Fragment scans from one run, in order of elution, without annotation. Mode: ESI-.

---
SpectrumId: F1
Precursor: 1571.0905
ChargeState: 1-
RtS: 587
peaks:
  140.011: 0.19
  175.058: 0.04
  196.038: 0.16
  229.197: 0.07
  236.735: 0.03
  255.234: 0.78
  256.237: 0.15
  281.249: 1.00
  281.283: 0.07
  282.253: 0.23
  283.244: 0.42
  283.306: 0.04
  284.248: 0.12
  302.244: 0.05
  327.234: 0.99
  328.237: 0.28
  452.282: 0.11
  478.294: 0.13
  762.512: 0.06
  763.519: 0.06
  788.524: 0.11
  789.531: 0.08

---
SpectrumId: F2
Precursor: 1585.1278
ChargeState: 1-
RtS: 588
peaks:
  168.043: 0.08
  189.980: 0.03
  211.920: 0.04
  224.069: 0.06
  253.218: 0.12
  255.233: 0.92
  256.237: 0.18
  259.244: 0.06
  279.233: 1.00
  280.237: 0.18
  281.249: 0.24
  282.253: 0.07
  303.233: 0.74
  304.235: 0.18
  480.309: 0.07
  501.619: 0.04
  703.894: 0.04
  742.539: 0.16
  743.545: 0.13
  766.541: 0.10
  767.545: 0.11

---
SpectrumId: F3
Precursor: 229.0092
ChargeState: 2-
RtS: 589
peaks:
  229.009: 1.00
  230.012: 0.02

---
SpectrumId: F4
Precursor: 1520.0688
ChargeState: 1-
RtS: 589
peaks:
  140.010: 0.11
  141.467: 0.03
  196.037: 0.09
  209.228: 0.03
  229.196: 0.06
  255.233: 1.00
  277.890: 0.03
  283.242: 0.30
  327.191: 0.05
  327.233: 0.66
  419.701: 0.03
  452.277: 0.14
  711.480: 0.04
  711.598: 0.05
  762.515: 0.16
  801.402: 0.03

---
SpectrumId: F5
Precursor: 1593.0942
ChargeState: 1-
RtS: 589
peaks:
  152.995: 0.44
  283.265: 1.00
  284.268: 0.23
  302.190: 0.05
  327.232: 0.06
  419.257: 0.26
  420.260: 0.06
  437.267: 0.09
  747.495: 0.10
  748.508: 0.08

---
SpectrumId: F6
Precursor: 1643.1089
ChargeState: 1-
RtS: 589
peaks:
  152.995: 0.28
  223.000: 0.09
  241.012: 0.34
  259.022: 0.04
  259.244: 0.03
  283.264: 1.00
  284.269: 0.06
  297.039: 0.04
  302.184: 0.04
  303.233: 0.32
  419.257: 0.18
  437.266: 0.04
  581.311: 0.08
  747.504: 0.03
  885.358: 0.03
  885.551: 0.60

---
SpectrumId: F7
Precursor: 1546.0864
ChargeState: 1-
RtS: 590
peaks:
  107.555: 0.03
  121.076: 0.04
  140.011: 0.10
  196.037: 0.10
  255.234: 0.18
  281.249: 1.00
  281.283: 0.07
  283.243: 0.36
  283.664: 0.04
  327.233: 0.76
  364.402: 0.04
  369.237: 0.04
  402.719: 0.04
  478.296: 0.14
  755.195: 0.04
  788.523: 0.19
  827.679: 0.04
  1329.534: 0.05

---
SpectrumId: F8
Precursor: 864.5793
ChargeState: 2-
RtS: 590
peaks:
  269.249: 1.00
  283.244: 0.35
  327.233: 0.72
  435.022: 0.34
  436.025: 0.33
  804.554: 0.35

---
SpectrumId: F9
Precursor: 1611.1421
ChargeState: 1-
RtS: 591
peaks:
  129.911: 0.03
  168.042: 0.06
  224.069: 0.07
  255.233: 0.47
  256.237: 0.12
  259.170: 0.03
  279.233: 1.00
  280.237: 0.21
  281.249: 0.40
  282.254: 0.10
  302.242: 0.08
  303.233: 0.59
  304.237: 0.10
  329.247: 0.06
  506.321: 0.04
  713.201: 0.05
  742.536: 0.09
  743.543: 0.07
  792.560: 0.12
  793.555: 0.09

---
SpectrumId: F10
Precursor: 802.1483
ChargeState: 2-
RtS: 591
peaks:
  168.043: 0.03
  255.233: 0.38
  279.233: 1.00
  302.238: 0.03
  742.541: 0.15

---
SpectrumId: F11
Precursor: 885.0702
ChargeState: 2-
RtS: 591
peaks:
  152.995: 0.23
  223.000: 0.15
  241.012: 0.58
  259.024: 0.07
  259.244: 0.07
  283.264: 1.00
  297.038: 0.08
  303.233: 0.64
  315.048: 0.07
  419.259: 0.17
  581.311: 0.15
  599.318: 0.05

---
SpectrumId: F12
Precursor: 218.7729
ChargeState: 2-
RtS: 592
peaks:
  60.998: 0.98
  61.001: 1.00
  160.737: 0.54
  167.947: 0.61
  180.984: 0.59
  198.981: 0.77
  199.095: 0.55

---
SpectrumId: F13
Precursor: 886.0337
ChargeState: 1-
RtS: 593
peaks:
  78.958: 0.60
  111.873: 0.10
  152.995: 0.22
  195.933: 0.10
  240.988: 0.10
  241.012: 0.63
  283.265: 1.00
  303.232: 0.49
  314.278: 0.09
  318.948: 0.11
  419.253: 0.12
  552.636: 0.11
  631.565: 0.12
  713.188: 0.18

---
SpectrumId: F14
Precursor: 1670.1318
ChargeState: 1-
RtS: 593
peaks:
  152.995: 0.29
  223.001: 0.16
  241.012: 0.64
  242.014: 0.04
  259.021: 0.07
  259.244: 0.04
  283.264: 1.00
  284.268: 0.24
  297.037: 0.07
  303.233: 0.44
  304.237: 0.12
  419.257: 0.12
  581.310: 0.15
  582.313: 0.06
  599.322: 0.07
  872.372: 0.03
  885.552: 0.59
  886.554: 0.53
  887.564: 0.04
  911.568: 0.04
  912.565: 0.06

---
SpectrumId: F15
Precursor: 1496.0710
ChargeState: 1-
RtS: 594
peaks:
  140.011: 0.07
  196.037: 0.06
  255.233: 0.70
  259.242: 0.09
  303.233: 1.00
  452.279: 0.08
  738.507: 0.17

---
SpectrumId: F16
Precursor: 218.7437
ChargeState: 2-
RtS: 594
peaks:
  60.999: 1.00
  234.035: 0.50

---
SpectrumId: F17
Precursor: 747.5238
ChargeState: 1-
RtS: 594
peaks:
  78.958: 0.24
  152.995: 0.30
  171.005: 0.04
  255.233: 0.38
  281.249: 1.00
  283.264: 0.42
  419.255: 0.03
  747.516: 0.04

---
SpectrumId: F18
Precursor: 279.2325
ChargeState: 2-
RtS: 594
peaks:
  59.013: 0.01
  261.223: 0.01
  279.233: 1.00

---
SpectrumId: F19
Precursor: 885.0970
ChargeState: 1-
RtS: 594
peaks:
  78.958: 0.64
  152.995: 0.31
  223.002: 0.21
  241.012: 0.53
  245.099: 0.13
  282.789: 0.15
  283.265: 1.00
  303.233: 0.34
  343.818: 0.14
  369.986: 0.15
  493.785: 0.12
  537.370: 0.14
  616.081: 0.14
  757.207: 0.13

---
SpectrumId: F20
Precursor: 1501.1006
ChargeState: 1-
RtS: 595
peaks:
  168.043: 0.04
  255.233: 0.44
  256.237: 0.11
  279.233: 1.00
  280.237: 0.25
  303.232: 0.06
  304.236: 0.07
  742.540: 0.06
  743.539: 0.04

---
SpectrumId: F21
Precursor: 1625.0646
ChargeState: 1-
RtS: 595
peaks:
  152.995: 0.23
  223.002: 0.14
  241.012: 0.60
  259.024: 0.07
  259.245: 0.06
  269.250: 0.05
  279.233: 0.06
  280.238: 0.04
  283.264: 1.00
  297.038: 0.05
  303.233: 0.53
  315.051: 0.03
  419.255: 0.17
  559.826: 0.04
  581.307: 0.17
  599.321: 0.05
  642.694: 0.04
  711.050: 0.08
  885.550: 0.87

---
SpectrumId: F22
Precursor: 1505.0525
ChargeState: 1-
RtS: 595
peaks:
  140.011: 0.06
  152.995: 0.05
  196.037: 0.04
  255.233: 0.53
  256.236: 0.05
  259.243: 0.06
  281.249: 1.00
  282.253: 0.04
  303.233: 0.59
  304.236: 0.14
  329.249: 0.04
  687.539: 0.03
  747.520: 0.20

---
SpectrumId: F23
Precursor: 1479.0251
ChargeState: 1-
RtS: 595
peaks:
  140.011: 0.08
  196.038: 0.06
  255.233: 0.80
  256.237: 0.16
  259.243: 0.10
  303.233: 1.00
  304.236: 0.28
  452.279: 0.07
  738.512: 0.09
  739.509: 0.09

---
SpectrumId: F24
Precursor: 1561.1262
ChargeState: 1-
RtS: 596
peaks:
  168.043: 0.03
  255.233: 0.43
  256.237: 0.08
  279.233: 1.00
  280.237: 0.26
  742.537: 0.13
  743.542: 0.12

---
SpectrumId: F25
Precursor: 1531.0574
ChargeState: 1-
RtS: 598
peaks:
  140.010: 0.09
  196.037: 0.06
  255.232: 0.13
  259.245: 0.08
  281.249: 0.83
  282.252: 0.15
  303.233: 1.00
  304.236: 0.25
  329.250: 0.09
  478.295: 0.07
  764.526: 0.06
  765.537: 0.08

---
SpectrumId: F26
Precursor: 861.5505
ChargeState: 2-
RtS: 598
peaks:
  152.995: 0.22
  223.002: 0.11
  241.012: 0.53
  259.022: 0.04
  279.233: 0.77
  283.264: 0.92
  297.039: 0.07
  302.189: 0.03
  315.050: 0.03
  419.257: 0.16
  581.311: 0.11
  599.320: 0.04
  861.552: 1.00

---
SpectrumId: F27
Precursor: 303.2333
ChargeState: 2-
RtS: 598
peaks:
  59.013: 0.10
  83.049: 0.01
  95.685: 0.01
  96.238: 0.01
  158.913: 0.01
  163.076: 0.01
  177.092: 0.01
  202.408: 0.01
  205.196: 0.03
  216.989: 0.01
  217.145: 0.02
  217.167: 0.01
  231.212: 0.01
  257.021: 0.02
  259.243: 0.10
  285.225: 0.01
  303.233: 1.00
  324.205: 0.01

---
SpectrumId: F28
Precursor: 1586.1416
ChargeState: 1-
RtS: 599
peaks:
  168.042: 0.04
  224.069: 0.04
  255.233: 0.29
  256.236: 0.03
  279.233: 1.00
  280.236: 0.03
  281.249: 0.27
  303.233: 0.06
  304.236: 0.03
  305.249: 0.05
  742.542: 0.11
  768.553: 0.10

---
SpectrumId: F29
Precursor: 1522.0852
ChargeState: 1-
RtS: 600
peaks:
  140.011: 0.07
  196.038: 0.06
  255.233: 0.16
  259.244: 0.09
  281.249: 0.55
  303.233: 1.00
  329.249: 0.03
  478.293: 0.05
  712.536: 0.03
  764.527: 0.09

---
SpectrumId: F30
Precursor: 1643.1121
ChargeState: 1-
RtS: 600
peaks:
  152.995: 0.29
  156.081: 0.04
  159.033: 0.04
  168.339: 0.04
  214.054: 0.03
  223.002: 0.12
  241.011: 0.48
  259.023: 0.07
  259.243: 0.05
  283.264: 1.00
  297.038: 0.08
  302.239: 0.06
  303.233: 0.45
  419.258: 0.16
  501.445: 0.04
  581.305: 0.14
  861.545: 0.05
  885.552: 0.90

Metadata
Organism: Mus musculus
Mass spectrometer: Thermo Q Exactive HF-X Orbitrap
Material: liver
Extract: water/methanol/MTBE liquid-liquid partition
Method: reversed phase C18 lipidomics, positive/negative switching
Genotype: wild type
Strain: C57BL/6J
Sample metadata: experimental factor(s): p53 +/+
Data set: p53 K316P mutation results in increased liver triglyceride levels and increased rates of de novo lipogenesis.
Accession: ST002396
